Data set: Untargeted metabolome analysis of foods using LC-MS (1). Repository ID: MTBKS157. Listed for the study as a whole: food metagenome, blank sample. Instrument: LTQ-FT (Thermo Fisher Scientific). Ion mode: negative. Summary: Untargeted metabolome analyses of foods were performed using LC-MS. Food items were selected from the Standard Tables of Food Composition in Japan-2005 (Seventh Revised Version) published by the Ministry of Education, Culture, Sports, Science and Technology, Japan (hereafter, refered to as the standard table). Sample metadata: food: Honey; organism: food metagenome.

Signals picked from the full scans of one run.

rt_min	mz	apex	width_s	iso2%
42.38	547.160	3.1e4	21	-
42.38	801.196	2.4e4	16	10
42.38	1047.392	1.8e4	16	12
42.38	361.147	1.6e4	28	-
42.38	595.159	6.4e3	18	-
42.38	1133.331	6.1e3	11	-
42.42	1031.397	1.4e4	18	-
42.42	433.167	1.1e4	16	-
42.42	865.304	9.7e3	26	-
42.42	613.757	8.6e3	11	-
42.42	523.187	7.0e3	23	-
42.42	789.104	6.3e3	18	-
42.46	789.120	8.3e3	26	-
42.50	349.148	2.2e4	21	-
42.50	722.398	2.0e4	19	8
42.50	543.179	1.4e4	88	-
42.50	525.167	7.9e3	14	-
42.50	1380.923	6.3e3	33	-
42.54	333.080	9.9e3	308	-
42.54	690.475	9.7e3	26	-
42.58	690.487	1.2e4	23	-
42.58	623.153	1.0e4	17	-
42.58	461.209	8.7e3	17	-
42.58	789.126	8.6e3	31	-
42.58	552.395	7.5e3	28	-
42.62	613.767	1.1e4	28	-
42.66	570.197	1.2e4	75	-
42.66	539.192	8.9e3	68	-
42.66	637.226	7.3e3	30	-
42.70	511.234	2.1e4	14	-
42.70	690.509	9.5e3	17	-
42.70	785.200	9.3e3	14	-
42.70	789.152	7.7e3	17	-
42.74	571.211	1.1e4	23	-
42.78	572.213	7.1e3	35	-
42.78	394.580	6.2e3	48	-
42.82	1047.391	1.6e4	19	-
42.82	789.138	8.3e3	33	-
42.82	1033.413	7.3e3	58	-
42.82	463.177	7.1e3	19	-
42.85	225.112	1.4e4	9	-
42.85	690.498	1.2e4	79	-
42.85	613.778	1.1e4	28	-
42.85	552.403	7.8e3	35	-
42.85	436.220	7.2e3	21	-
42.85	952.363	6.9e3	19	-
42.85	424.928	6.7e3	38	-
42.89	555.223	2.1e4	95	-
42.93	567.222	8.4e3	37	-
42.93	335.168	7.1e3	16	-
43.01	406.176	7.3e3	34	-
43.01	383.189	6.5e3	16	-
43.05	493.224	6.4e3	16	-
43.05	424.931	6.2e3	42	-
43.08	539.228	1.4e4	21	-
43.12	405.173	3.4e4	36	-
43.12	217.107	2.0e4	16	-
43.12	377.178	1.8e4	16	-
43.12	727.327	8.0e3	14	-
43.16	225.112	1.9e4	30	-
43.16	547.160	1.3e4	21	-
43.16	559.217	7.3e3	19	-
43.16	552.409	7.1e3	21	-
43.20	690.512	1.2e4	34	-
43.20	673.283	7.7e3	16	-
43.31	179.055	3.3e4	23	-
43.31	613.794	1.2e4	27	-
43.31	639.148	1.1e4	16	-
43.31	1380.967	6.6e3	20	-
43.35	469.047	7.2e3	16	-
43.35	690.532	7.0e3	13	-
43.35	613.809	6.3e3	18	-
43.39	955.290	2.1e4	16	15
43.39	419.188	6.7e3	14	-
43.39	347.168	6.2e3	55	-
43.42	295.117	4.7e4	18	-
43.42	475.177	3.9e4	18	-
43.42	657.267	1.5e4	18	-
43.42	511.234	1.3e4	16	-
43.42	690.486	1.0e4	13	-
43.42	637.226	7.9e3	25	-
43.42	545.194	7.3e3	50	-
43.42	789.123	6.8e3	16	-
43.46	370.104	2.1e4	14	-
43.46	805.336	5.9e3	11	-
43.50	179.055	3.4e4	138	-
43.50	869.350	8.0e3	57	-
43.54	871.366	2.2e4	68	-
43.54	481.167	1.8e4	18	-
43.54	690.497	1.4e4	16	-
43.54	613.778	1.3e4	16	-
43.54	771.222	9.5e3	14	-
43.54	435.183	6.5e3	18	-
43.58	669.158	2.9e4	16	8
43.58	479.245	1.0e4	18	-
43.58	690.489	8.2e3	11	-
43.58	556.226	6.2e3	90	-
43.61	985.300	4.1e4	16	18
43.61	381.152	8.8e3	18	-
43.61	361.141	6.3e3	16	-
43.61	394.574	6.2e3	14	-
43.69	370.104	2.1e4	19	-
43.73	690.522	1.2e4	23	-
43.77	377.178	1.5e4	19	-
43.77	613.798	9.2e3	19	-
43.77	769.207	7.8e3	12	-
43.77	441.172	7.5e3	21	-
43.85	395.189	3.4e4	9	-
43.85	383.204	1.8e4	17	-
43.85	887.360	1.5e4	41	-
43.85	872.369	9.3e3	70	-
43.85	557.238	7.9e3	21	-
43.85	745.353	7.1e3	17	-
43.85	223.024	6.2e3	23	-
43.89	461.070	1.4e4	14	-
43.89	415.066	1.3e4	16	-
43.89	855.443	1.3e4	14	-
43.89	394.587	6.8e3	26	-
43.93	711.334	3.3e4	18	6
43.93	271.117	2.2e4	34	-
43.93	370.104	2.0e4	18	-
43.93	690.530	1.3e4	14	-
43.93	552.428	9.6e3	21	-
43.93	789.171	9.2e3	25	-
43.93	361.141	8.6e3	20	-
43.93	394.596	6.8e3	11	-
43.96	585.175	2.2e4	21	-
43.96	349.184	2.2e4	18	-
43.96	199.096	1.3e4	37	-
43.96	396.192	8.0e3	18	-
44.00	199.097	1.6e4	39	-
44.00	553.316	9.0e3	16	-
44.04	955.289	2.3e4	13	14
44.04	789.152	1.0e4	18	-
44.04	394.584	7.1e3	18	-
44.04	424.937	7.0e3	15	-
44.11	383.189	3.5e4	18	-
44.11	203.128	1.5e4	18	-
44.11	669.251	1.2e4	13	-
44.11	727.234	8.0e3	25	-
44.11	545.239	6.7e3	15	-
44.15	203.128	1.4e4	20	-
44.15	690.523	1.4e4	20	-
44.19	613.799	1.4e4	36	-
44.19	552.420	1.0e4	29	-
44.19	394.590	8.4e3	20	-
44.19	424.943	8.4e3	18	-
44.19	460.354	6.3e3	20	-
44.19	1380.975	6.2e3	20	-
44.22	463.083	1.8e4	18	-
44.22	393.173	1.4e4	14	-
44.22	393.209	8.3e3	18	-
44.22	379.194	6.1e3	18	-
44.26	361.141	1.3e4	11	-
44.26	539.228	8.9e3	25	-
44.26	701.220	8.8e3	27	-
44.26	417.173	6.1e3	16	-
44.30	179.055	3.0e4	34	-
44.30	419.188	7.6e3	36	-
44.30	825.231	6.1e3	16	-
44.34	612.222	2.0e4	16	-
44.34	393.173	1.4e4	20	-
44.34	690.537	1.4e4	16	-
44.34	613.808	1.4e4	16	-
44.34	552.433	8.7e3	11	-
44.34	1381.002	7.5e3	18	-
44.34	223.096	6.2e3	16	-
44.37	199.097	2.7e4	22	-
44.37	777.214	1.7e4	25	13
44.37	424.142	1.4e4	45	-
44.37	865.304	1.4e4	32	-
44.37	424.947	7.1e3	25	-
44.37	1123.388	7.0e3	16	-
44.37	394.594	6.7e3	34	-
44.41	747.254	2.0e4	20	-
44.41	351.142	1.6e4	9	-
44.41	613.789	1.4e4	22	-
44.41	745.278	1.3e4	18	-
44.41	1139.361	1.1e4	16	43
44.41	776.206	1.0e4	22	-
44.41	394.584	6.6e3	16	-
44.41	223.096	6.5e3	11	-
44.41	483.719	6.3e3	950	-
44.41	1104.788	6.1e3	20	-
44.45	709.318	3.8e4	22	-
44.45	787.326	1.1e4	31	-
44.45	397.123	6.1e3	29	-
44.48	347.168	3.7e4	18	-
44.48	552.412	9.9e3	20	-
44.48	755.359	8.7e3	22	-
44.52	393.209	1.2e4	13	-
44.52	565.165	7.6e3	38	-
44.52	527.229	7.3e3	20	-
44.56	351.142	2.9e4	16	-
44.56	552.425	8.2e3	18	-
44.60	713.292	2.1e4	20	-
44.60	941.311	1.6e4	16	-
44.60	395.188	1.5e4	9	-
44.60	351.090	1.2e4	102	-
44.60	1380.947	6.5e3	11	-
44.60	394.574	6.4e3	23	-
44.63	579.165	3.6e4	16	-
44.63	955.290	2.0e4	14	-
44.63	625.169	1.2e4	16	-
44.63	690.497	1.2e4	13	-
44.63	789.135	1.2e4	36	-
44.63	425.141	8.4e3	16	-
44.63	690.488	8.3e3	20	-
44.63	552.399	7.6e3	20	-
44.67	441.193	1.4e4	14	-
44.67	757.337	1.3e4	14	-
44.75	395.189	3.8e4	23	-
44.75	712.337	7.3e3	18	-
44.79	349.184	8.7e3	16	-
44.79	552.417	6.3e3	14	-
44.82	209.081	1.5e4	16	-
44.86	370.104	1.9e4	71	-
44.90	613.814	1.1e4	20	-
44.90	789.183	8.4e3	16	-
44.90	424.954	6.2e3	16	-
44.93	179.055	3.0e4	42	-
44.93	1019.486	7.5e3	13	-
44.97	209.081	3.8e4	16	-
44.97	623.153	1.9e4	17	21
44.97	789.162	1.0e4	7	-
44.97	424.943	7.8e3	28	-
45.01	599.096	1.3e4	13	-
45.01	869.350	1.3e4	24	-
45.01	552.415	7.3e3	26	-
45.05	199.097	1.5e4	9	-
45.05	389.142	1.1e4	22	-
45.05	613.785	1.1e4	18	-
45.05	613.769	7.5e3	24	-
45.05	790.316	6.6e3	16	-
45.08	747.254	1.8e4	18	-
45.08	613.780	1.6e4	9	-
45.08	428.167	1.4e4	20	-
45.08	552.407	1.1e4	11	-
45.08	745.278	1.1e4	18	-
45.08	394.580	7.4e3	9	-
45.08	460.341	6.3e3	13	-
45.08	681.194	6.3e3	13	-
45.12	709.318	2.8e4	18	-
45.12	361.141	1.5e4	11	-
45.12	777.214	1.4e4	18	-
45.12	1071.298	1.1e4	11	-
45.12	1139.361	1.0e4	13	-
45.12	516.970	9.3e3	1047	-
45.12	789.150	9.1e3	11	-
45.12	685.246	8.5e3	18	-
45.12	699.277	6.2e3	13	-
45.12	518.461	6.1e3	218	-
45.15	709.152	2.5e4	15	-
45.15	665.163	1.2e4	15	-
45.15	519.209	1.1e4	1012	-
45.15	613.687	6.3e3	251	-
45.15	223.096	6.0e3	13	-
45.19	755.358	1.4e4	18	-
45.19	573.248	1.1e4	22	-
45.19	789.170	1.0e4	65	-
45.19	511.234	1.0e4	31	-
45.19	552.431	8.5e3	7	-
45.19	460.362	6.5e3	47	-
45.19	424.950	6.2e3	36	-
45.23	351.090	1.1e4	49	-
45.26	393.209	1.7e4	20	-
45.26	273.133	1.3e4	18	-
45.26	690.524	1.2e4	20	-
45.26	394.593	6.9e3	60	-
45.30	789.163	1.0e4	13	-
45.30	461.234	8.6e3	13	-
45.30	552.423	7.7e3	18	-
45.37	507.203	4.1e4	15	-
45.37	377.142	3.8e4	18	-
45.37	525.213	3.1e4	22	-
45.37	475.177	8.6e3	54	-
45.37	201.112	8.2e3	22	-
45.37	613.824	6.8e3	18	-
45.41	417.173	1.4e4	15	-
45.41	690.536	1.2e4	20	-
45.41	613.814	1.2e4	15	-
45.41	365.178	6.3e3	9	-
45.45	943.328	1.4e4	22	21
45.45	531.229	1.1e4	45	-
45.49	625.169	3.6e4	15	-
45.49	941.311	3.2e4	16	-
45.49	690.555	1.2e4	11	-
45.49	613.830	1.1e4	20	-
45.49	789.197	7.8e3	18	-
45.49	552.447	7.6e3	13	-
45.52	1181.532	4.2e4	13	27
45.52	199.096	2.1e4	18	-
45.52	527.229	1.3e4	29	-
45.52	552.430	8.1e3	36	-
45.52	345.106	8.0e3	15	-
45.52	1135.530	6.0e3	13	-
45.56	602.998	9.6e3	27	-
45.56	690.504	6.8e3	14	-
45.59	179.055	3.1e4	58	-
45.59	370.104	2.2e4	47	-
45.59	663.147	7.0e3	18	-
45.59	387.189	6.1e3	16	-
45.63	271.117	2.8e4	22	91
45.63	199.097	2.0e4	27	-
45.63	363.151	8.0e3	22	-
45.63	749.269	6.6e3	18	-
45.63	394.599	6.6e3	45	-
45.63	531.144	6.4e3	22	-
45.67	543.223	2.4e4	25	-
45.67	201.112	1.3e4	34	-
45.67	779.229	7.7e3	16	-
45.67	577.149	7.5e3	16	-
45.67	363.155	7.2e3	20	-
45.67	365.167	6.7e3	25	-
45.71	303.143	3.2e4	16	-
45.71	690.526	1.4e4	35	-
45.71	613.802	1.4e4	27	-
45.71	421.146	1.2e4	21	-
45.71	375.142	1.1e4	21	-
45.71	552.421	8.2e3	20	-
45.75	711.334	2.4e4	22	-
45.75	395.189	6.6e3	18	-
45.75	881.328	6.4e3	18	-
45.78	519.181	1.3e4	22	-
45.78	348.172	1.3e4	11	-
45.82	690.510	1.2e4	15	-
45.82	613.807	1.2e4	20	-
45.82	428.167	7.3e3	15	-
45.86	613.790	1.2e4	29	-
45.86	552.412	7.1e3	36	-
45.86	394.587	6.3e3	22	-
45.90	1181.532	3.0e4	14	24
45.90	700.251	6.9e3	16	-
45.93	565.186	4.5e4	51	-
45.93	349.184	1.3e4	25	-
45.93	333.153	6.9e3	16	-
46.01	973.337	1.9e4	19	18
46.01	393.173	8.3e3	19	-
46.05	509.291	6.7e3	72	-
46.09	690.489	9.2e3	24	-
46.09	613.775	7.9e3	26	-
46.09	341.106	7.3e3	10	-
46.13	518.161	6.2e3	21	-
46.17	294.111	1.4e4	24	-
46.17	613.820	1.2e4	12	-
46.17	201.112	9.8e3	43	-
46.17	424.957	6.9e3	19	-
46.21	702.266	1.7e4	26	-
46.21	613.786	1.0e4	7	-
46.21	873.433	9.3e3	17	-
46.25	971.321	1.4e4	28	-
46.25	447.089	1.1e4	17	-
46.33	705.271	2.3e4	21	10
46.33	613.819	9.6e3	11	-
46.33	426.157	8.1e3	21	-
46.33	552.439	7.1e3	38	-
46.37	303.143	4.1e4	16	-
46.37	715.307	3.8e4	21	8
46.37	653.247	2.4e4	14	8
46.37	361.147	1.6e4	14	-
46.37	201.112	1.4e4	24	-
46.37	883.344	1.0e4	16	-
46.37	243.122	9.0e3	16	-
46.37	289.081	8.3e3	19	-
46.37	245.092	6.9e3	19	-
46.37	544.226	6.0e3	21	-
46.40	345.106	1.0e4	16	-
46.40	709.271	7.0e3	14	-
46.44	179.055	3.0e4	31	-
46.44	531.202	1.3e4	31	-
46.44	859.418	6.1e3	19	-
46.48	509.218	1.5e4	17	-
46.48	973.482	7.1e3	14	-
46.48	391.194	6.3e3	19	-
46.52	571.211	9.4e3	50	-
46.52	552.413	7.1e3	14	-
46.56	613.799	1.1e4	42	-
46.60	549.161	1.5e4	650	-
46.64	393.209	1.2e4	15	-
46.64	459.182	7.7e3	19	-
46.69	552.442	7.3e3	17	-
46.73	225.060	4.5e4	12	-
46.73	179.055	3.0e4	106	-
46.73	379.158	1.2e4	17	-
46.73	613.811	1.1e4	12	-
46.73	279.122	8.9e3	22	-
46.73	552.431	7.5e3	9	-
46.73	424.952	6.1e3	10	-
46.76	347.168	2.3e4	16	5
46.76	361.147	1.5e4	21	-
46.76	685.282	1.1e4	14	-
46.80	655.178	1.1e4	16	-
46.80	381.173	7.6e3	26	-
46.80	527.228	7.1e3	16	-
46.84	775.232	8.1e3	14	-
46.84	613.773	5.9e3	26	-
46.88	370.104	1.8e4	42	-
46.88	345.116	1.5e4	23	-
46.88	201.112	1.2e4	9	-
46.88	613.788	1.0e4	23	-
